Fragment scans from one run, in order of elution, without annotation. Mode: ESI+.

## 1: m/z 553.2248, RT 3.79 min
553.220: 100
327.110: 53
551.224: 50
309.100: 28
306.121: 24
307.106: 21
325.113: 19
289.089: 17
533.207: 13
267.107: 9
371.111: 8
290.095: 8
462.155: 7
162.031: 7
227.119: 6
328.115: 6
284.102: 6
460.171: 5
308.104: 5
534.213: 5
199.129: 5
264.101: 5
120.081: 5
217.134: 4
190.048: 4
369.108: 4
404.154: 4
351.104: 4
479.209: 4
534.247: 4
183.108: 4
313.099: 4
309.204: 3
523.229: 3
58.927: 3
418.153: 3

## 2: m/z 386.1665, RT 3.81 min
264.101: 100
301.087: 12
283.075: 11
319.095: 11
265.106: 8
245.128: 6
345.051: 5
169.056: 4
320.100: 3
346.068: 3
317.056: 3
160.053: 3
284.082: 3
228.076: 3
120.080: 3
285.081: 2
266.101: 2
205.084: 2
217.134: 2
200.068: 2

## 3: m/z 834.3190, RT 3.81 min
364.080: 100
590.190: 91
346.070: 73
591.193: 54
301.085: 45
345.050: 33
365.084: 32
283.074: 30
347.070: 22
317.058: 17
543.163: 16
366.086: 16
319.093: 15
606.171: 12
299.051: 11
302.096: 11
349.051: 9
319.061: 9
545.168: 8
268.124: 8
593.180: 8
590.837: 8
298.052: 7
519.097: 7
274.074: 7
318.062: 7
592.191: 7
224.034: 7
609.063: 6
503.130: 6
544.171: 6
199.005: 6
546.166: 6
316.065: 6
423.067: 6
267.106: 6

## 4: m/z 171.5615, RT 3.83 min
160.051: 100
169.057: 71
151.048: 36
138.055: 26
132.005: 24
142.043: 18
160.124: 15
151.110: 14
105.073: 13
148.975: 13
126.969: 13
158.046: 12
91.054: 12
133.041: 12
144.982: 12
129.050: 12
162.049: 12
168.039: 12
109.074: 12
128.044: 11
158.998: 11
120.043: 11
121.072: 11
130.008: 10
130.066: 10
164.942: 10
133.002: 10
153.091: 10
139.008: 10
154.038: 10
160.026: 10
103.052: 10
110.974: 10
123.867: 10
158.083: 10
150.018: 9

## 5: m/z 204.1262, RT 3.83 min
160.054: 100
169.054: 42
137.051: 31
145.030: 15
161.049: 15
153.042: 15
185.047: 15
194.050: 15
138.055: 14
142.042: 14
124.042: 14
136.060: 14
172.064: 14
144.049: 13
163.939: 13
182.960: 13
138.128: 13
151.049: 13
157.031: 12
190.059: 12
179.001: 12
171.050: 12
121.044: 11
184.106: 11
202.148: 11
121.061: 11
133.968: 11
160.961: 11
177.017: 11
181.062: 11
170.052: 11
122.954: 11
153.025: 11
191.112: 10
159.045: 10
189.065: 10

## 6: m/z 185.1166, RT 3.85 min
160.050: 100
169.057: 55
120.049: 29
134.057: 25
114.957: 22
151.049: 21
166.015: 21
165.037: 19
150.981: 16
132.081: 14
129.049: 14
172.060: 14
97.968: 14
183.094: 14
152.066: 13
167.884: 13
164.072: 13
101.963: 13
130.062: 12
131.093: 12
140.146: 12
155.062: 12
116.971: 12
125.008: 12
147.913: 12
168.059: 12
141.983: 12
141.029: 11
101.946: 11
149.970: 11
160.991: 11
142.042: 11
156.043: 11
119.960: 11
131.052: 11
94.979: 11

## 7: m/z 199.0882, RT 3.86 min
199.084: 100
197.127: 22
144.081: 16
197.105: 16
184.066: 12
91.050: 12
171.091: 12
145.978: 11
169.075: 11
130.064: 11
158.965: 11
116.977: 11
128.950: 10
128.048: 10
182.087: 10
98.005: 10
120.947: 9
160.051: 9
181.052: 9
111.015: 9
146.961: 9
156.001: 9
141.090: 9
177.089: 9
169.132: 8
134.940: 8
140.953: 8
131.070: 8
156.083: 8
175.169: 8
181.982: 8
154.063: 7
174.953: 7
176.981: 7
165.067: 7
171.024: 7

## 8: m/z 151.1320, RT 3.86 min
135.103: 100
134.096: 55
120.080: 43
151.130: 42
136.108: 14
132.003: 13
105.067: 11
110.973: 10
111.018: 9
93.072: 9
133.007: 9
103.992: 8
107.044: 8
89.933: 8
94.065: 8
103.053: 8
110.049: 8
135.136: 8
106.067: 7
119.018: 7
148.111: 7
121.085: 6
133.087: 6
134.940: 6
110.011: 5
128.962: 5
116.930: 4
134.003: 3
118.063: 3

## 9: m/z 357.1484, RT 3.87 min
357.144: 100
227.081: 9
283.068: 8
126.020: 5
286.168: 4
179.975: 4
271.085: 4
267.133: 4
285.949: 4
323.134: 4
197.982: 4
268.130: 4
128.982: 4
173.909: 4
297.094: 3
314.109: 3
338.851: 3
221.924: 3
196.060: 3
287.108: 3
301.000: 3
267.101: 3
274.849: 3
288.925: 3
120.087: 3
211.078: 3
295.094: 3
157.061: 3
339.118: 3
160.918: 3
277.210: 3
340.233: 3
218.019: 3
169.091: 3
173.057: 3
324.130: 3

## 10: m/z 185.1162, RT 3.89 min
160.051: 100
169.057: 49
151.044: 27
101.952: 26
185.114: 21
114.956: 21
155.040: 18
141.958: 16
147.055: 15
172.976: 14
170.070: 14
97.991: 14
126.965: 13
183.094: 13
142.064: 13
113.973: 13
98.967: 12
181.062: 12
100.952: 12
144.066: 12
145.930: 12
168.049: 12
164.978: 11
91.057: 11
148.958: 11
183.052: 11
100.932: 11
162.908: 11
120.074: 10
142.974: 10
160.986: 10
96.046: 10
143.052: 10
106.032: 10
177.020: 10
143.996: 10

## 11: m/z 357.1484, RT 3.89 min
357.146: 100
227.080: 9
292.168: 7
198.043: 6
203.128: 6
319.948: 6
165.987: 5
224.985: 5
246.922: 5
334.090: 5
298.067: 5
349.000: 5
212.941: 5
234.008: 5
251.048: 5
272.919: 5
316.001: 5
315.072: 5
283.069: 4
203.026: 4
228.973: 4
297.186: 4
139.074: 4
253.118: 4
163.985: 4
188.920: 4
355.270: 4
170.889: 4
293.128: 4
253.067: 4
260.954: 4
288.921: 4
312.161: 4
316.139: 4
253.993: 4
204.981: 4

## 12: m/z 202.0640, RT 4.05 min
130.065: 100
158.085: 76
180.057: 42
158.960: 33
162.049: 23
189.063: 22
159.088: 21
160.949: 17
109.068: 17
131.069: 17
171.059: 16
177.052: 16
181.979: 16
192.059: 16
156.068: 16
158.978: 16
182.065: 16
129.992: 16
101.026: 16
127.111: 15
191.066: 15
180.102: 15
158.060: 15
168.036: 15
138.034: 14
184.055: 14
97.995: 14
109.993: 14
150.051: 13
182.972: 13
143.086: 13
154.016: 13
183.038: 13
103.059: 12
140.959: 12
161.047: 12

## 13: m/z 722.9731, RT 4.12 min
644.007: 100
645.001: 18
387.921: 15
596.861: 11
459.007: 11
634.505: 11
645.915: 10
714.857: 10
622.019: 10
641.855: 10
303.228: 9
486.920: 9
555.841: 9
678.888: 9
515.996: 8
604.020: 8
455.989: 8
576.162: 8
516.950: 8
683.979: 8
705.966: 8
411.961: 7
435.993: 7
602.026: 7
646.967: 7
706.009: 7
301.086: 6
465.137: 6
643.434: 6
654.934: 5
465.914: 5
469.767: 5
714.979: 5

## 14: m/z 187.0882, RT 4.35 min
187.086: 100
119.047: 11
170.081: 8
172.025: 8
128.983: 8
159.093: 8
132.045: 7
142.064: 7
120.047: 6
160.076: 6
166.040: 5
161.067: 5
93.047: 5
104.065: 5
116.004: 5
121.046: 5
172.056: 5
116.978: 5
143.076: 5
175.113: 5
131.047: 5
152.066: 5
144.047: 4
177.020: 4
185.134: 4
104.049: 4
159.061: 4
97.968: 4
98.963: 4
133.071: 4
140.982: 4
117.933: 4
121.079: 4
108.995: 4
145.959: 4
105.071: 4

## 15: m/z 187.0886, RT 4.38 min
187.085: 100
160.071: 16
124.986: 13
108.012: 12
145.042: 11
181.953: 11
118.948: 11
156.043: 11
114.952: 11
167.003: 11
134.051: 11
134.104: 11
161.955: 10
163.934: 10
105.069: 10
128.987: 10
115.057: 10
174.083: 10
159.053: 10
163.115: 9
100.956: 9
105.933: 9
146.059: 9
154.048: 9
151.066: 9
116.971: 9
115.957: 9
120.056: 8
165.006: 8
98.959: 8
135.942: 8
172.064: 8
129.052: 8
136.103: 8
165.989: 8
170.982: 8

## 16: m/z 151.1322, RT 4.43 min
135.103: 100
134.096: 58
136.107: 26
120.083: 13
151.131: 13
131.995: 8
123.071: 7
147.908: 7
95.087: 7
132.079: 7
149.120: 7
111.005: 6
134.940: 6
131.072: 6
108.083: 5
115.055: 5
116.930: 5
103.057: 5
116.049: 4
90.980: 4
106.071: 4
137.128: 4

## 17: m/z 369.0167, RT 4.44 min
348.996: 100
328.994: 64
346.083: 58
229.916: 52
220.154: 40
348.008: 39
358.006: 38
280.983: 37
290.945: 37
197.053: 37
209.077: 37
339.001: 36
186.917: 35
282.741: 35
347.285: 35
346.925: 35
271.930: 34
320.981: 34
329.997: 34

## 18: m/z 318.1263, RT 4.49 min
318.125: 100
316.163: 16
171.087: 14
274.128: 14
270.161: 12
255.091: 12
181.073: 11
156.078: 11
257.146: 11
239.110: 11
136.942: 11
129.043: 10
265.046: 10
312.379: 10
198.955: 10
162.097: 10
271.137: 10
276.961: 9
160.926: 9
302.092: 9
287.199: 9
173.086: 9
182.086: 9
210.041: 9
220.899: 9
229.156: 9
237.234: 9
180.065: 8
293.155: 8
154.062: 8
174.146: 8
217.015: 8
247.003: 8
196.088: 8
260.164: 8
127.122: 8

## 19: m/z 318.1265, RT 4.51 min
318.122: 100
182.081: 25
178.990: 17
157.075: 15
216.084: 15
293.991: 15
252.947: 14
273.120: 14
198.977: 14
199.048: 14
112.924: 13
201.043: 13
139.138: 13
171.027: 13
192.913: 13
298.147: 13
235.121: 13
243.153: 13
248.171: 12
279.225: 12
287.169: 12
130.069: 11
181.073: 11
286.936: 11
259.176: 11
274.142: 10
107.067: 10
171.090: 10
183.206: 10
302.154: 10
302.210: 10
316.196: 10
271.176: 9
218.863: 9
158.056: 9
261.121: 9

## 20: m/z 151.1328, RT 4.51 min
135.104: 100
134.098: 33
151.131: 19
136.106: 9
120.081: 9
124.017: 6
107.073: 5
93.066: 4
109.010: 4
113.962: 4
104.003: 4
121.026: 4
133.927: 4
121.079: 3
110.007: 3
137.103: 3
100.956: 3
132.006: 3
122.093: 2
135.002: 2
135.132: 2
135.173: 2

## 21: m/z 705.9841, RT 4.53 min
644.008: 100
705.977: 14
663.222: 13
375.781: 11
657.994: 11
606.008: 11
480.874: 10
682.695: 10
645.005: 10
681.473: 10
437.087: 10
553.924: 9
685.620: 9
595.918: 9
687.962: 9
496.523: 9
562.873: 9
320.967: 8
474.541: 8
685.943: 8
378.014: 8
469.953: 8
399.929: 8
603.033: 8
368.028: 8
437.894: 8
411.009: 8
510.784: 8
557.983: 8
647.024: 7
602.022: 7
632.912: 7
579.117: 6
476.907: 6
500.896: 6
609.859: 6

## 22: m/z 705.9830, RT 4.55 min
644.009: 100
645.010: 37
705.980: 32
602.023: 18
326.995: 18
402.153: 15
270.158: 14
511.913: 13
639.603: 13
590.702: 12
561.990: 12
688.249: 11
585.568: 11
644.197: 11
188.032: 10
582.028: 10
115.029: 10
311.925: 9
459.980: 9
685.967: 9
300.813: 9
519.991: 9
619.075: 9
584.994: 9
603.018: 9
414.948: 8
500.139: 8
571.970: 8
622.020: 8
395.084: 8
416.035: 8
468.289: 8
637.205: 8
478.804: 8
540.817: 8
597.348: 8

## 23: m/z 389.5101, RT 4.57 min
333.062: 100
245.963: 70
215.917: 68
205.076: 59
231.092: 59
294.257: 59
229.949: 57
304.928: 56
316.943: 56
209.131: 55
247.101: 54
367.002: 54
307.984: 53
167.033: 52
177.084: 52
300.189: 52
128.953: 51
272.801: 50
360.027: 50
287.125: 50
308.999: 50
316.111: 50
348.101: 50
351.970: 50
365.140: 50
124.018: 49
338.998: 48
190.963: 47
188.144: 46
321.306: 46

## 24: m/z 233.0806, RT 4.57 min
233.079: 100
192.040: 8
211.127: 7
230.989: 7
158.927: 6
209.952: 6
157.076: 5
131.006: 5
128.987: 5
210.001: 5
115.001: 5
115.964: 5
149.128: 5
180.076: 5
210.957: 5
229.995: 5
165.923: 4
176.991: 4
103.057: 4
137.997: 4
166.942: 4
192.120: 4
193.992: 4
173.102: 4
205.135: 4
178.998: 4
129.990: 3
142.976: 3
231.155: 3
230.094: 3

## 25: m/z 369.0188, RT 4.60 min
355.949: 100
359.243: 82
329.137: 66
348.008: 49
201.936: 48
319.991: 48
349.005: 47
318.998: 46
333.091: 45
208.910: 44
355.995: 43
199.964: 42
364.140: 42
249.094: 42
360.020: 42
238.124: 41
347.148: 40
185.953: 39
339.005: 39
226.980: 39
135.085: 38
144.078: 37
330.991: 37
342.231: 37
367.143: 37
229.913: 36
269.935: 35
340.160: 35

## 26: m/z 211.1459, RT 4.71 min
211.144: 100
125.988: 17
144.007: 15
163.074: 15
209.137: 14
170.029: 14
189.087: 14
105.038: 14
160.013: 13
176.978: 12
184.117: 12
195.119: 12
137.073: 12
209.056: 12
119.083: 11
183.023: 11
100.993: 10
155.078: 10
186.034: 10
97.993: 9
173.102: 9
138.128: 9
191.944: 9
166.120: 8
120.937: 7
209.088: 7
127.005: 5

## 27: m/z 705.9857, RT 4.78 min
644.008: 100
645.010: 22
450.984: 17
543.050: 13
351.970: 11
431.182: 11
602.015: 11
449.970: 10
407.193: 10
458.892: 9
599.816: 9
637.969: 8
683.303: 8
167.042: 8
321.973: 8
374.801: 8
395.911: 8
511.251: 8
613.004: 7
628.194: 7
455.993: 7
472.925: 7
370.970: 7
617.017: 7
661.700: 7
419.114: 7
577.969: 7
591.162: 6
629.722: 6
646.021: 6
648.391: 6
441.236: 6
641.361: 6
702.967: 6
597.596: 6
553.849: 5

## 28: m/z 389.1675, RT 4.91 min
370.012: 100
389.171: 88
267.987: 70
267.124: 64
149.021: 61
333.949: 58
230.100: 56
369.015: 56
145.061: 55
360.008: 52
240.068: 50
275.107: 50
264.147: 48
348.982: 48
164.105: 47
178.089: 47
247.104: 47
296.186: 47
345.422: 47
145.032: 47
215.099: 47
274.882: 47
288.979: 47
348.992: 46
140.031: 45
100.972: 44
110.057: 44
336.120: 44
346.236: 44
299.087: 43
329.104: 43
298.677: 42
105.081: 42
132.072: 42
266.117: 42
370.150: 42

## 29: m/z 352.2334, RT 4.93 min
352.230: 100
292.202: 19
328.000: 18
181.038: 14
119.954: 13
289.084: 13
340.994: 13
124.055: 12
181.936: 12
286.980: 12
311.173: 12
208.036: 12
330.068: 12
302.089: 12
189.021: 12
282.065: 11
317.089: 11
161.131: 10
285.102: 10
186.140: 10
263.109: 10
281.124: 10
331.206: 10
216.933: 9
339.214: 9
295.097: 9
293.193: 8
332.224: 8
227.112: 8
264.040: 8
327.971: 8
329.960: 8
333.131: 8

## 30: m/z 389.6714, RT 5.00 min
369.006: 100
349.007: 64
286.114: 60
375.164: 60
343.114: 56
149.022: 54
105.075: 50
228.946: 50
289.169: 50
330.908: 45
296.121: 45
319.123: 45
369.119: 45
271.242: 43
288.979: 43
316.947: 43
325.967: 43
330.981: 43
267.111: 42
288.932: 42
229.971: 41

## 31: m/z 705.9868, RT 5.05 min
644.009: 100
705.981: 22
645.012: 16
500.954: 9
342.417: 9
602.016: 9
393.152: 8
639.961: 8
179.065: 8
424.079: 8
455.917: 7
669.999: 7
416.145: 7
436.941: 7
538.265: 7
648.665: 7
454.007: 7
512.922: 7
626.405: 7
644.111: 7
184.066: 7
267.150: 6
627.730: 6
470.967: 6
506.851: 6
564.531: 6
616.957: 6
626.116: 6
563.539: 6
568.638: 6
687.424: 5
576.926: 5
577.093: 5
646.011: 5
367.181: 5
548.103: 5

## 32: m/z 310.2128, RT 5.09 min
250.177: 100
251.179: 20
310.212: 13
252.188: 7
137.980: 6
292.100: 5
253.097: 5
153.984: 5
149.109: 5
249.107: 5
271.255: 5
189.133: 5
123.042: 5
165.050: 4
124.089: 4
229.075: 4
195.089: 4
220.878: 4
226.091: 4
238.895: 4
251.800: 4
174.088: 4
307.966: 4
216.965: 4
157.012: 4
308.218: 3
290.220: 3
269.962: 3
152.981: 3
289.118: 3
266.315: 2
282.160: 2
254.018: 2
252.944: 2

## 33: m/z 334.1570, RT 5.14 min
130.065: 100
334.155: 28
131.065: 24
203.083: 17
136.066: 17
170.094: 16
187.078: 15
268.124: 15
171.058: 14
316.968: 14
158.083: 14
159.097: 14
104.059: 14
120.083: 14
289.101: 14
265.189: 13
287.202: 13
253.080: 13
289.132: 13
331.209: 13
285.115: 13
220.938: 12
228.031: 12
272.019: 12
272.936: 12
256.132: 12
262.926: 12
227.145: 11
332.191: 11
186.056: 11
195.105: 11
252.062: 11
326.870: 11
155.964: 11
232.938: 11
316.225: 11

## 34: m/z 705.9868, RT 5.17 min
644.007: 100
602.021: 13
446.049: 13
705.985: 12
509.202: 12
131.006: 11
373.104: 10
507.062: 10
645.013: 9
688.140: 9
583.008: 9
703.542: 9
645.142: 9
410.985: 9
647.999: 8
477.977: 8
529.061: 8
623.008: 8
665.854: 8
365.151: 8
480.827: 8
573.952: 8
659.076: 8
467.932: 7
582.336: 7
298.994: 7
492.999: 7
647.748: 6
356.104: 6
494.919: 6
507.003: 6
447.260: 6
681.790: 6
661.081: 6
644.763: 5
533.874: 5

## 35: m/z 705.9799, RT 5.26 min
644.008: 100
602.021: 20
645.993: 14
184.074: 13
325.019: 13
399.909: 13
463.508: 13
493.463: 13
255.992: 12
611.143: 12
345.251: 12
582.446: 12
540.891: 11
194.131: 11
521.053: 11
554.936: 11
645.012: 11
266.117: 10
531.958: 10
582.018: 10
622.019: 10
624.135: 10
645.465: 10
471.230: 10
646.999: 10
413.263: 10
602.280: 10
477.981: 10
646.866: 10
531.196: 9
353.334: 9
454.206: 9
497.259: 9
639.961: 9
560.062: 8
495.406: 8

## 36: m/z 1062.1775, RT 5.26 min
644.004: 100
645.006: 28
441.146: 17
576.023: 13
739.489: 12
598.423: 11
459.809: 10
582.878: 10
135.004: 10
844.894: 10
645.076: 10
750.554: 9
526.939: 9
944.248: 9
735.937: 9
767.700: 9
625.787: 8
435.465: 8
493.879: 8
515.684: 8
644.161: 8
769.410: 8
774.935: 8
654.008: 8
505.884: 7
735.748: 7
267.160: 7
641.714: 7
689.482: 7
988.855: 7
402.153: 7
1016.970: 7
600.889: 7
646.254: 7
789.082: 7
1049.111: 7

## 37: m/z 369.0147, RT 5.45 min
358.007: 100
349.009: 62
221.062: 57
307.984: 56
343.852: 49
338.994: 48
283.069: 47
352.911: 47
285.018: 47
139.088: 45
325.213: 45
331.955: 45
367.143: 45
181.073: 44
328.069: 44
209.952: 43
338.005: 42
233.123: 41
129.052: 41
143.116: 41
237.912: 41
319.902: 41
333.295: 41

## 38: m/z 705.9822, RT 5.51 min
644.009: 100
645.014: 47
705.979: 23
316.947: 15
558.989: 14
617.966: 13
289.937: 12
639.941: 12
602.051: 11
605.087: 11
614.641: 11
540.003: 10
563.525: 10
449.865: 10
550.421: 10
417.470: 10
646.007: 10
396.478: 9
555.109: 9
446.860: 9
178.990: 9
657.907: 9
259.946: 8
489.995: 8
499.814: 8
518.010: 8
611.925: 8
649.831: 8
663.796: 8
703.537: 8
531.977: 8
673.909: 8
476.968: 8
687.905: 8
690.313: 8
602.007: 8

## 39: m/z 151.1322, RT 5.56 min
135.104: 100
134.096: 35
151.131: 34
120.082: 24
136.110: 13
132.003: 9
121.088: 7
65.081: 5
133.087: 5
115.042: 4
148.109: 4
94.075: 4
128.985: 4
106.064: 3
104.051: 3
147.031: 3
133.005: 3
118.071: 3
136.861: 3
138.090: 3
139.008: 3
146.997: 3
122.088: 2
128.012: 2
100.956: 2

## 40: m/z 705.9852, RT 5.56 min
644.011: 100
602.019: 37
645.010: 33
705.977: 20
592.038: 19
646.010: 17
173.126: 15
460.005: 15
362.900: 14
393.014: 14
633.683: 14
683.969: 14
242.867: 13
563.548: 13
309.953: 13
418.202: 13
493.937: 13
667.225: 13
387.036: 13
605.944: 13
645.950: 13
663.370: 12
646.168: 12
616.167: 12
496.217: 11
648.011: 11
586.068: 11
609.953: 11
623.569: 11
644.121: 11
477.981: 10
603.048: 10
432.973: 10
140.027: 10
558.970: 10
587.886: 10

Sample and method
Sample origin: Veillonella oral taxon 158
Mass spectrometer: maXis
Material: biofilm extract
Dataset: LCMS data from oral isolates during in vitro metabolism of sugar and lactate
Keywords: oral bacteria
MassIVE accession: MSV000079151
